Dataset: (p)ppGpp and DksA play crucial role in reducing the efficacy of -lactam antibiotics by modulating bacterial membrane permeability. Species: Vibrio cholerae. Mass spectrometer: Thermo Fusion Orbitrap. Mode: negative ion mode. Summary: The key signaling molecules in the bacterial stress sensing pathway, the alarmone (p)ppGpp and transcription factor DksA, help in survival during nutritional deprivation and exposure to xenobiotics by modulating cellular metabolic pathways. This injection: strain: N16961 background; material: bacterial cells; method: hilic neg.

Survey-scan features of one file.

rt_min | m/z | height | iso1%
9.73 | 338.7755 | 4.7e3 | -
9.76 | 426.8518 | 4.8e3 | -
9.79 | 524.7716 | 8.9e3 | -
9.82 | 101.0242 | 4.8e4 | -
9.82 | 330.8798 | 8.1e3 | -
9.85 | 159.9922 | 5.8e3 | -
9.85 | 606.7772 | 5.4e3 | -
9.88 | 135.0311 | 5.5e3 | -
9.88 | 400.7578 | 5.0e3 | -
9.91 | 178.8404 | 1.3e4 | -
9.91 | 312.1722 | 7.5e3 | -
9.91 | 408.7710 | 7.3e3 | -
9.91 | 94.0296 | 4.9e3 | -
9.94 | 158.0821 | 5.2e3 | -
9.97 | 98.9667 | 5.5e4 | -
9.97 | 436.8705 | 4.8e3 | -
10.00 | 354.8593 | 1.4e4 | -
10.00 | 404.7471 | 6.1e3 | -
10.00 | 153.0304 | 5.5e3 | -
10.03 | 572.8605 | 8.7e3 | -
10.03 | 298.8806 | 5.1e3 | -
10.06 | 127.0011 | 4.4e4 | -
10.06 | 173.5507 | 6.4e3 | -
10.06 | 136.9414 | 5.2e3 | -
10.12 | 82.0296 | 7.8e3 | -
10.12 | 164.0208 | 5.2e3 | -
10.12 | 223.0200 | 4.9e3 | -
10.15 | 152.0464 | 6.4e3 | -
10.15 | 326.1108 | 6.1e3 | -
10.18 | 89.0242 | 5.5e4 | -
10.18 | 311.1689 | 3.5e4 | -
10.18 | 297.1532 | 1.5e4 | -
10.18 | 334.8384 | 1.0e4 | -
10.18 | 164.0465 | 5.5e3 | -
10.18 | 161.9445 | 5.3e3 | -
10.18 | 164.0352 | 5.0e3 | -
10.21 | 648.7906 | 6.2e3 | -
10.21 | 242.9855 | 5.2e3 | -
10.24 | 232.9790 | 5.1e3 | -
10.29 | 111.0086 | 5.2e3 | -
10.32 | 432.8154 | 6.6e3 | -
10.32 | 148.0515 | 6.4e3 | -
10.35 | 108.0202 | 7.0e3 | -
10.35 | 132.0566 | 5.1e3 | -
10.35 | 410.8263 | 4.9e3 | -
10.38 | 115.0763 | 3.1e4 | -
10.38 | 630.8196 | 5.5e3 | -
10.38 | 336.9712 | 5.2e3 | -
10.41 | 262.8456 | 1.2e4 | -
10.41 | 162.9398 | 5.6e3 | -
10.41 | 138.0307 | 4.9e3 | -
10.44 | 482.7608 | 5.3e3 | -
10.44 | 144.0746 | 5.1e3 | -
10.47 | 466.8702 | 9.8e3 | -
10.47 | 428.7917 | 8.3e3 | -
10.47 | 254.8907 | 6.7e3 | -
10.47 | 318.9218 | 5.5e3 | -
10.53 | 326.1879 | 5.7e3 | -
10.56 | 215.0328 | 5.6e3 | -
10.56 | 352.8677 | 5.4e3 | -
10.56 | 612.7953 | 4.9e3 | -
10.59 | 101.0242 | 4.8e4 | -
10.59 | 662.7670 | 6.1e3 | -
10.62 | 134.0470 | 3.5e4 | -
10.62 | 322.7441 | 6.3e3 | -
10.62 | 670.8376 | 6.2e3 | -
10.65 | 344.8487 | 9.2e3 | -
10.65 | 124.0515 | 5.3e3 | -
10.68 | 435.2697 | 5.5e3 | -
10.68 | 102.9566 | 5.3e3 | -
10.71 | 101.0242 | 5.4e4 | -
10.71 | 108.9018 | 5.3e4 | -
10.71 | 115.0399 | 4.1e4 | -
10.71 | 588.7511 | 5.1e3 | -
10.77 | 96.9599 | 4.8e3 | -
10.77 | 492.8554 | 4.8e3 | -
10.80 | 185.0819 | 7.9e3 | -
10.80 | 590.8325 | 5.0e3 | -
10.83 | 123.0562 | 6.8e3 | -
10.83 | 82.0296 | 5.6e3 | -
10.83 | 320.7469 | 5.3e3 | -
10.83 | 132.0202 | 5.1e3 | -
10.86 | 280.8876 | 6.7e3 | -
10.86 | 130.0409 | 5.2e3 | -
10.91 | 272.9135 | 6.3e3 | -
10.91 | 155.0461 | 5.3e3 | -
10.91 | 221.0667 | 4.8e3 | -
10.94 | 606.7777 | 5.9e3 | -
10.97 | 134.0471 | 3.7e4 | -
10.97 | 646.7932 | 7.7e3 | -
10.97 | 392.7971 | 5.6e3 | -
11.00 | 474.8834 | 1.2e4 | -
11.00 | 375.2485 | 4.9e3 | -
11.03 | 108.9018 | 5.3e4 | -
11.03 | 325.1845 | 2.7e4 | -
11.06 | 130.9572 | 5.9e3 | -
11.06 | 120.0565 | 5.5e3 | -
11.09 | 506.8054 | 7.2e3 | -
11.09 | 322.8015 | 6.6e3 | -
11.09 | 164.0352 | 6.1e3 | -
11.12 | 123.9019 | 1.0e4 | -
11.12 | 130.0508 | 6.4e3 | -
11.12 | 152.0464 | 5.3e3 | -
11.12 | 384.7838 | 4.8e3 | -
11.15 | 130.0872 | 1.9e4 | -
11.15 | 404.8124 | 6.0e3 | -
11.15 | 265.1481 | 5.8e3 | -
11.15 | 514.8185 | 5.8e3 | -
11.15 | 184.9943 | 5.0e3 | -
11.18 | 352.2132 | 6.4e3 | -
11.21 | 135.9208 | 9.6e3 | -
11.21 | 165.0407 | 8.4e3 | -
11.21 | 224.7904 | 6.0e3 | -
11.24 | 143.0712 | 3.9e4 | 10
11.24 | 452.8183 | 5.3e3 | -
11.24 | 604.7823 | 4.9e3 | -
11.24 | 518.6981 | 4.7e3 | -
11.30 | 134.0471 | 3.7e4 | -
11.30 | 368.8358 | 3.1e4 | -
11.30 | 88.0402 | 1.6e4 | -
11.30 | 159.9652 | 1.2e4 | -
11.33 | 442.8258 | 8.0e3 | -
11.36 | 159.9922 | 5.6e3 | -
11.36 | 386.7812 | 5.1e3 | -
11.39 | 254.9680 | 1.9e4 | -
11.39 | 238.8011 | 4.9e3 | -
11.42 | 115.0399 | 3.8e4 | -
11.42 | 532.8419 | 6.5e3 | -
11.42 | 177.0920 | 5.1e3 | -
11.45 | 167.0713 | 4.8e3 | -
11.48 | 588.7512 | 5.7e3 | -
11.48 | 420.7213 | 5.3e3 | -
11.48 | 121.0405 | 5.0e3 | -
11.48 | 157.0518 | 4.8e3 | -
11.50 | 482.7610 | 4.8e3 | -
11.50 | 306.7701 | 4.8e3 | -
11.50 | 173.0818 | 4.8e3 | -
11.56 | 111.0086 | 5.3e3 | -
11.59 | 180.8400 | 8.1e3 | -
11.59 | 624.7463 | 5.7e3 | -
11.62 | 128.0352 | 1.7e4 | -
11.62 | 107.0249 | 9.3e3 | -
11.62 | 132.0566 | 6.3e3 | -
11.65 | 85.0293 | 5.6e3 | -
11.65 | 133.9496 | 5.3e3 | -
11.65 | 211.1340 | 5.3e3 | -
11.68 | 187.0975 | 7.0e3 | -
11.71 | 458.7998 | 8.2e3 | -
11.71 | 354.8201 | 4.8e3 | -
11.74 | 123.0086 | 6.9e3 | -
11.74 | 318.8644 | 5.1e3 | -
11.80 | 169.0869 | 7.6e3 | -
11.80 | 622.7493 | 6.0e3 | -
11.83 | 134.0358 | 7.3e3 | -
11.83 | 240.7982 | 5.1e3 | -
11.86 | 434.8646 | 5.2e3 | -
11.86 | 215.0328 | 4.9e3 | -
11.89 | 115.0399 | 4.0e4 | -
11.89 | 194.9556 | 5.3e3 | -
11.92 | 98.9667 | 5.0e4 | -
11.92 | 484.8419 | 6.3e3 | -
11.92 | 135.0311 | 5.6e3 | -
11.98 | 550.7954 | 5.2e3 | -
12.04 | 151.0611 | 9.9e3 | -
12.07 | 144.0664 | 5.0e3 | -
12.10 | 101.0242 | 5.2e4 | -
12.10 | 151.0512 | 6.4e3 | -
12.10 | 648.7909 | 4.8e3 | -
12.13 | 134.0470 | 3.8e4 | -
12.13 | 136.0515 | 9.4e3 | -
12.13 | 338.7755 | 5.0e3 | -
12.13 | 670.8376 | 4.8e3 | -
12.16 | 228.8481 | 1.1e4 | -
12.16 | 112.8969 | 5.6e3 | -
12.16 | 139.0512 | 5.4e3 | -
12.16 | 640.7202 | 5.3e3 | -
12.16 | 348.7862 | 5.1e3 | -
12.19 | 522.7793 | 6.9e3 | -
12.22 | 121.0391 | 6.0e3 | -
12.25 | 115.0399 | 4.6e4 | -
12.25 | 143.0712 | 4.2e4 | -
12.25 | 83.0249 | 4.0e4 | -
12.28 | 143.9784 | 5.7e3 | -
12.28 | 404.8124 | 5.6e3 | -
12.28 | 94.0296 | 5.2e3 | -
12.28 | 270.2158 | 4.9e3 | -
12.31 | 134.0470 | 3.5e4 | -
12.34 | 296.9013 | 1.4e4 | -
12.34 | 458.9096 | 5.2e3 | -
12.36 | 490.9148 | 7.4e3 | -
12.36 | 80.9166 | 5.7e3 | -
12.39 | 127.0011 | 3.6e4 | -
12.42 | 129.0556 | 4.4e4 | -
12.42 | 134.0471 | 3.6e4 | -
12.45 | 394.8594 | 1.5e4 | -
12.45 | 152.0464 | 6.7e3 | -
12.45 | 352.9192 | 6.1e3 | -
12.45 | 506.7480 | 5.2e3 | -
12.48 | 132.0566 | 5.5e3 | -
12.48 | 564.8472 | 4.8e3 | -
